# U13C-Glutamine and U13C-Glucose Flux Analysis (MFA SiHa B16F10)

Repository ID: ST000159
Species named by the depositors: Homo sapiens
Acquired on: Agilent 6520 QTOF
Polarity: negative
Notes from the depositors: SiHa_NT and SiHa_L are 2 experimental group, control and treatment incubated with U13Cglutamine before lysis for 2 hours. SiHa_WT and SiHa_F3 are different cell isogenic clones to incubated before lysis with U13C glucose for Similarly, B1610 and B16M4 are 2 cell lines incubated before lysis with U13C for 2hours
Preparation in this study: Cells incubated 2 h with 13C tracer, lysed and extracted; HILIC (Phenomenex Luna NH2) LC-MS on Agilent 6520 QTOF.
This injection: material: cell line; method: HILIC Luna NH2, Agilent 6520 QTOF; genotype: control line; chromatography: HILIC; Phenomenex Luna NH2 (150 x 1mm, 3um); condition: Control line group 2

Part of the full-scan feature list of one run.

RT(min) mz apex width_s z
26.10 1033.987 1.8e3 4 -
26.10 605.995 1.4e3 6 -
26.10 759.764 1.3e3 9 -
26.10 581.814 1.2e3 50 -
26.11 195.909 2.1e3 36 -
26.11 233.041 1.6e3 10 -
26.13 332.884 1.4e3 70 -
26.13 812.747 1.2e3 264 -
26.13 330.997 1.0e3 22 -
26.15 613.786 1.5e3 296 -
26.15 508.810 1.1e3 14 -
26.16 362.895 8.8e2 25 -
26.18 275.108 1.3e3 20 -
26.18 631.796 8.8e2 56 -
26.18 308.082 8.7e2 32 -
26.20 374.849 1.3e3 9 -
26.20 598.816 9.0e2 17 1
26.21 176.895 1.9e3 8 -
26.21 314.879 1.8e3 16 -
26.21 177.039 1.2e3 61 -
26.21 379.912 1.2e3 7 -
26.21 320.888 1.0e3 12 -
26.23 379.908 1.6e3 64 -
26.25 374.857 1.1e3 13 -
26.25 561.808 1.0e3 15 -
26.25 742.759 9.2e2 37 -
26.26 630.793 1.7e3 94 1
26.26 516.815 1.5e3 12 -
26.26 254.957 1.4e3 11 -
26.26 684.782 9.6e2 12 -
26.26 304.169 8.5e2 26 -
26.26 460.831 8.5e2 9 -
26.28 176.927 2.0e3 11 -
26.28 736.768 1.0e3 91 -
26.30 417.868 9.2e2 8 -
26.31 195.033 1.1e3 11 -
26.31 690.763 1.0e3 53 -
26.33 273.883 1.4e3 46 -
26.36 553.818 2.8e3 315 -
26.36 840.743 8.5e2 98 -
